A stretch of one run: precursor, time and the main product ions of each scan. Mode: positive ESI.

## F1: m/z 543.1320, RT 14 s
{180.9000, 6};
{185.9610, 3};
{196.8762, 5};
{201.9323, 42};
{203.9305, 3};
{363.9864, 16};
{365.1037, 96};
{366.1089, 10};
{543.1331, 100}

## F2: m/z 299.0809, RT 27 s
{97.0269, 6};
{135.0291, 3};
{136.0602, 100};
{137.0592, 5};
{149.0441, 7};
{152.0563, 17};
{153.0395, 4};
{166.0714, 40};
{167.0570, 7};
{172.9524, 4}

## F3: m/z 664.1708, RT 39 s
{177.0317, 11};
{293.0975, 23};
{437.1524, 81};
{438.1545, 14};
{439.1487, 10};
{535.1295, 13};
{566.1950, 100};
{567.1994, 28};
{568.1959, 14};
{664.1720, 37}

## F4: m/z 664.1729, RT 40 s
{177.0314, 13};
{293.0988, 21};
{437.1522, 77};
{438.1531, 15};
{535.1297, 14};
{566.1955, 100};
{567.1998, 28};
{568.1957, 12};
{622.0285, 9};
{664.1691, 29}

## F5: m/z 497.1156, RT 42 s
{130.0480, 6};
{136.0601, 100};
{137.0641, 8};
{159.0589, 7};
{177.0312, 22};
{261.1255, 11};
{293.0972, 11};
{348.0691, 18};
{428.0363, 10};
{437.1494, 22}

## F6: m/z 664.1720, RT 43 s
{177.0311, 15};
{259.1103, 10};
{293.0976, 23};
{437.1521, 76};
{438.1536, 20};
{535.1295, 12};
{566.1946, 100};
{567.1973, 28};
{568.1968, 9};
{664.1722, 25}

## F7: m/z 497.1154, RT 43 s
{130.0488, 8};
{136.0603, 100};
{137.0638, 6};
{159.0584, 5};
{177.0319, 12};
{261.1267, 10};
{293.0983, 8};
{348.0686, 17};
{428.0377, 8};
{437.1504, 13}

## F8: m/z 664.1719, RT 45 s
{177.0309, 12};
{293.0977, 21};
{437.1525, 73};
{438.1547, 15};
{439.1506, 7};
{535.1275, 13};
{566.1945, 100};
{567.1965, 27};
{568.1928, 12};
{664.1716, 27}

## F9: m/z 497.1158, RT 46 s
{130.0482, 8};
{136.0606, 100};
{137.0631, 7};
{177.0326, 18};
{231.0424, 6};
{261.1249, 7};
{293.0966, 9};
{348.0701, 15};
{428.0384, 7};
{437.1514, 15}

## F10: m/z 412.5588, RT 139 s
{136.0603, 100};
{154.9400, 6};
{162.0396, 32};
{163.0451, 4};
{172.9507, 4};
{190.9633, 5};
{281.0955, 18};
{335.0634, 7};
{359.0729, 4};
{397.0236, 5}

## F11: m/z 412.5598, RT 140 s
{136.0604, 100};
{136.9286, 5};
{137.0619, 6};
{154.9423, 5};
{162.0389, 23};
{281.0963, 13};
{335.0618, 6};
{359.0664, 7};
{397.0238, 8}

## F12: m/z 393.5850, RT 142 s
{136.0600, 100};
{137.0618, 9};
{178.0691, 7};
{214.0722, 4};
{216.0764, 5};
{232.0838, 4};
{243.0871, 18};
{334.1006, 5};
{341.1249, 11};
{359.1344, 10}

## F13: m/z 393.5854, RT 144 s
{136.0605, 100};
{137.0643, 8};
{172.0863, 4};
{178.0708, 4};
{224.1188, 4};
{243.0860, 14};
{244.0842, 3};
{334.0973, 4};
{341.1243, 13};
{359.1320, 8}

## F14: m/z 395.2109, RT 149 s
{110.0693, 7};
{129.1009, 5};
{136.0602, 100};
{137.0616, 6};
{172.0866, 8};
{216.0773, 4};
{232.0808, 4};
{243.0875, 19};
{259.1008, 5};
{341.1243, 16}

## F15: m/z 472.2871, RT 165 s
{115.0858, 19};
{129.1029, 9};
{175.1142, 14};
{185.0912, 14};
{211.1175, 27};
{229.1281, 10};
{271.1749, 20};
{342.2096, 9};
{359.2026, 79};
{472.2874, 100}

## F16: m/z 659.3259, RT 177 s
{70.0646, 6};
{129.1009, 6};
{133.0606, 7};
{136.0762, 9};
{213.0863, 9};
{230.1127, 100};
{231.1143, 7};
{259.1022, 10};
{388.1430, 6};
{459.1805, 14}

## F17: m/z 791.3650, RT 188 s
{136.0751, 64};
{148.0598, 38};
{263.0868, 49};
{349.1622, 43};
{448.2315, 45};
{561.3163, 42};
{562.2742, 64};
{663.2627, 34};
{772.4115, 100};
{773.4136, 35}

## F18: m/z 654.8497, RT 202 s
{114.0897, 11};
{129.1015, 19};
{142.0852, 13};
{173.1259, 8};
{257.1123, 9};
{344.1469, 11};
{526.7950, 18};
{527.3010, 11};
{653.3356, 30};
{654.8500, 100}

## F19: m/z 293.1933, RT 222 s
{72.0803, 22};
{189.0790, 7};
{193.1217, 13};
{194.0843, 18};
{212.0950, 50};
{230.1055, 100};
{231.1070, 9};
{248.1161, 73};
{249.1201, 9};
{257.1159, 11}

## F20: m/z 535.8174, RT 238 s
{126.0216, 35};
{148.0023, 100};
{337.2525, 37};
{413.2671, 13};
{462.2667, 47};
{480.2765, 22};
{484.2468, 16};
{502.2604, 29};
{518.2259, 14};
{520.2664, 21}

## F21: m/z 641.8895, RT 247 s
{120.0817, 4};
{552.2297, 100};
{552.7283, 4};
{553.2327, 29};
{554.2308, 7};
{570.2422, 61};
{571.2404, 17};
{572.2433, 7};
{588.2518, 14};
{589.2527, 3}

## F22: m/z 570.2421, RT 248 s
{120.0812, 6};
{536.2650, 5};
{552.2318, 19};
{553.2316, 9};
{570.2407, 100}

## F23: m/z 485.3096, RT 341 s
{482.2707, 3};
{483.2957, 11};
{485.3115, 100}

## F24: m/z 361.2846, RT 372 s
{95.0855, 4};
{123.0542, 12};
{239.2371, 4};
{361.2847, 100}

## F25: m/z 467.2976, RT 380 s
{401.1670, 5};
{419.1786, 9};
{437.1880, 5};
{465.2857, 28};
{467.2996, 100}

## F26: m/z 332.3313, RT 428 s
{91.0536, 62};
{92.0558, 8};
{240.2690, 88};
{241.2722, 17};
{332.3326, 100}

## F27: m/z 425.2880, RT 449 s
{239.0458, 6};
{303.1627, 8};
{313.2029, 7};
{331.2134, 12};
{337.2050, 5};
{339.2166, 7};
{355.2173, 8};
{422.7834, 9};
{425.2901, 100}

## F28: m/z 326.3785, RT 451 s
{184.2045, 2};
{186.2208, 21};
{187.2249, 3};
{326.3789, 100}

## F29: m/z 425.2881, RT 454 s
{281.1385, 3};
{303.1657, 3};
{313.2016, 3};
{365.1926, 6};
{422.2772, 3};
{422.7746, 4};
{423.3114, 5};
{423.4310, 2};
{425.2880, 100}

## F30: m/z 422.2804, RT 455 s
{136.0750, 43};
{221.0340, 100};
{239.0437, 54};
{303.1661, 63};
{313.2036, 57};
{313.2711, 90};
{331.2144, 60};
{355.2187, 77};
{367.0934, 46};
{422.2785, 84}

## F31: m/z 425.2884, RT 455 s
{123.1154, 6};
{221.0358, 14};
{303.1620, 5};
{313.2740, 6};
{331.2169, 9};
{339.2163, 8};
{355.2154, 18};
{373.2271, 6};
{423.3085, 8};
{425.2890, 100}

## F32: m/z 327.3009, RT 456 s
{83.0839, 5};
{140.1074, 3};
{186.2209, 22};
{240.2688, 100};
{241.2716, 15};
{266.2480, 8};
{266.2836, 14};
{283.2780, 3};
{309.2870, 4};
{327.3016, 72}

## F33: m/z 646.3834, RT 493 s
{161.0592, 22};
{175.1111, 9};
{205.0856, 4};
{217.1220, 100};
{218.1258, 16};
{261.1481, 60};
{262.1517, 11};
{325.2164, 100};
{326.2193, 25};
{367.2297, 6}

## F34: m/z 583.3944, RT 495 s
{175.1311, 5};
{389.2486, 6};
{447.2899, 5};
{453.3166, 8};
{455.3352, 13};
{489.2883, 5};
{580.3901, 5};
{581.3657, 10};
{583.3943, 100}

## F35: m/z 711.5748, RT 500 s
{283.2599, 8};
{367.2825, 100};
{368.2864, 21};
{369.2125, 16};
{370.2103, 5};
{387.2211, 7};
{674.5023, 6};
{709.4580, 5}

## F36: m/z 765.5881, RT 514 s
{381.2972, 69};
{382.3016, 16};
{383.3029, 4};
{407.2776, 100};
{408.2792, 20};
{762.5366, 4};
{763.5344, 5}

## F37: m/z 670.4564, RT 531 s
{145.0464, 3};
{447.2943, 3};
{668.6161, 3};
{670.4565, 100}

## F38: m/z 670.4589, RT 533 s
{447.2983, 3};
{505.3411, 2};
{670.4564, 100}

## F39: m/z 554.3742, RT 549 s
{551.3322, 9};
{551.4004, 10};
{551.6321, 32};
{552.3281, 7};
{552.3876, 11};
{552.6428, 9};
{554.3711, 100}

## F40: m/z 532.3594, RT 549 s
{133.0851, 3};
{177.1112, 4};
{421.2416, 2};
{426.7947, 2};
{494.3312, 2};
{532.3609, 100}

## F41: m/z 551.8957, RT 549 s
{549.3822, 100};
{550.3801, 80}

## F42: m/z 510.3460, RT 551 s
{507.4015, 11};
{508.4072, 8};
{510.3468, 100}

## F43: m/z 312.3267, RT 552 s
{88.0738, 3};
{102.0916, 3};
{116.1031, 4};
{312.3267, 100}

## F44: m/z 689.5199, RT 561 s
{688.4817, 1};
{689.2060, 2};
{689.5203, 100}

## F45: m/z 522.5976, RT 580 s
{121.1042, 3};
{522.5966, 100}

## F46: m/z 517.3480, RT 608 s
{251.0462, 100};
{252.0496, 14};
{291.1118, 4};
{347.1769, 8};
{348.1831, 5};
{377.1915, 13};
{378.1918, 4};
{515.4417, 5}

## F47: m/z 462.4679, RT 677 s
{117.9601, 6};
{142.1581, 100};
{143.1611, 15};
{198.2192, 6};
{462.4673, 36}

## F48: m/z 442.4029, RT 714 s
{115.9637, 4};
{117.9578, 5};
{442.4048, 100}

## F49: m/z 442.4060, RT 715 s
{115.9626, 12};
{117.9600, 5};
{442.4044, 100}

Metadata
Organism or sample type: Mus musculus
Instrument: impact
Method: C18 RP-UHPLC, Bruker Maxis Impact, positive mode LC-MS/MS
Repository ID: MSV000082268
